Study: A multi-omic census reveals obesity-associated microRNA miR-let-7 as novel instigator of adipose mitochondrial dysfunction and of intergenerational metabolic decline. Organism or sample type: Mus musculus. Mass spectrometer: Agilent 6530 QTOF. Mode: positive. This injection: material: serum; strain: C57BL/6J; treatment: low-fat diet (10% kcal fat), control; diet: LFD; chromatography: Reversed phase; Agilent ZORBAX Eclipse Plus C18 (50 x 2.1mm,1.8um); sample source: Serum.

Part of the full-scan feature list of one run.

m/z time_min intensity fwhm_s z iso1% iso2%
288.994 1.17 1.1e3 2 - - -
350.976 1.17 9.7e2 2 - - -
742.009 1.17 7.5e2 3 - - -
318.888 1.17 7.2e2 4 - - -
332.873 1.17 6.6e2 3 - - -
101.061 1.17 2.9e3 3 - - -
393.015 1.17 2.5e3 2 - - -
161.239 1.17 1.8e3 3 - - -
216.948 1.17 1.5e3 4 - - -
193.095 1.17 1.2e3 2 - - -
316.898 1.17 1.0e3 5 - - -
236.950 1.17 1.0e3 2 - - -
148.961 1.17 1.0e3 2 - - -
310.981 1.17 9.1e2 2 - - -
588.091 1.17 8.9e2 5 - - -
182.115 1.17 8.9e2 2 - - -
137.047 1.18 2.0e3 3 - - -
380.098 1.18 1.1e3 3 - - -
176.110 1.18 1.0e3 2 - - -
172.960 1.18 7.9e2 4 - - -
261.009 1.18 8.3e2 3 - - -
186.086 1.19 3.4e3 5 - - -
189.124 1.20 4.1e3 2 - - -
241.080 1.20 2.2e3 4 - - -
170.040 1.20 2.0e3 6 - - -
318.055 1.20 1.4e3 3 - - -
221.014 1.20 1.1e3 3 - - -
187.052 1.20 1.0e3 3 - - -
217.131 1.20 3.0e3 3 - - -
220.013 1.20 1.9e3 3 - - -
137.044 1.20 9.0e2 2 - - -
124.037 1.20 7.5e2 4 - - -
285.047 1.20 6.8e2 3 - - -
200.053 1.20 6.5e2 1 - - -
55.055 1.21 2.0e3 3 - - -
185.042 1.21 1.1e3 7 - - -
384.116 1.21 8.0e2 4 - - -
335.922 1.21 7.2e2 2 - - -
301.111 1.21 1.3e3 2 - - -
136.052 1.21 1.2e3 2 - - -
176.114 1.21 1.0e3 8 - - -
314.084 1.21 8.9e2 4 - - -
243.102 1.21 8.6e2 3 - - -
207.985 1.21 8.4e2 5 - - -
178.119 1.21 7.1e2 2 - - -
400.070 1.21 6.7e2 3 - - -
330.059 1.22 1.0e3 3 - - -
222.880 1.22 8.1e2 9 - - -
146.096 1.22 3.0e3 2 - - -
128.071 1.23 1.1e3 3 - - -
332.932 1.23 9.2e2 5 - - -
132.199 1.23 7.1e2 6 - - -
268.058 1.23 6.7e2 6 - - -
251.160 1.23 1.9e3 3 - - -
402.959 1.23 1.3e3 5 - - -
250.950 1.23 8.2e2 2 - - -
209.091 1.23 7.2e2 2 - - -
267.060 1.24 3.9e3 5 - - -
357.214 1.24 2.5e3 4 1 25 -
310.946 1.24 1.6e3 4 - - -
265.019 1.24 6.8e2 4 - - -
206.968 1.25 1.5e3 5 - - -
358.997 1.25 1.4e3 4 - - -
248.951 1.25 1.2e3 3 - - -
245.078 1.25 1.2e3 2 - - -
227.047 1.25 7.8e2 6 - - -
450.995 1.25 7.5e2 4 - - -
249.153 1.25 2.4e3 6 - - -
177.026 1.25 1.1e3 5 - - -
336.128 1.25 9.9e2 4 - - -
224.130 1.25 9.5e2 4 - - -
209.002 1.25 8.1e2 5 - - -
115.051 1.26 3.6e3 5 - - -
203.138 1.26 2.7e3 3 - - -
441.110 1.26 2.2e3 3 1 16 -
90.056 1.26 1.6e3 4 - - -
248.954 1.26 1.4e3 4 - - -
214.026 1.26 1.3e3 3 - - -
270.939 1.26 1.1e3 6 - - -
178.121 1.26 1.1e3 3 - - -
185.039 1.26 9.6e2 3 - - -
206.101 1.26 8.9e2 3 - - -
485.072 1.26 7.1e2 3 - - -
212.976 1.26 2.6e3 5 - - -
380.980 1.26 1.5e3 2 - - -
463.091 1.26 1.0e3 3 - - -
215.015 1.26 9.2e2 3 - - -
328.892 1.26 8.2e2 5 - - -
228.951 1.26 7.4e2 3 - - -
223.983 1.26 6.5e2 4 - - -
98.919 1.27 6.8e2 13 - - -
324.103 1.27 2.4e3 3 - - -
266.057 1.27 1.4e3 3 - - -
333.180 1.27 1.1e3 3 - - -
269.077 1.27 7.3e2 2 - - -
367.159 1.27 7.1e2 2 - - -
341.155 1.28 2.7e3 3 - - -
196.097 1.28 2.3e3 2 - - -
345.177 1.28 2.0e3 3 - - -
359.168 1.28 1.4e3 2 - - -
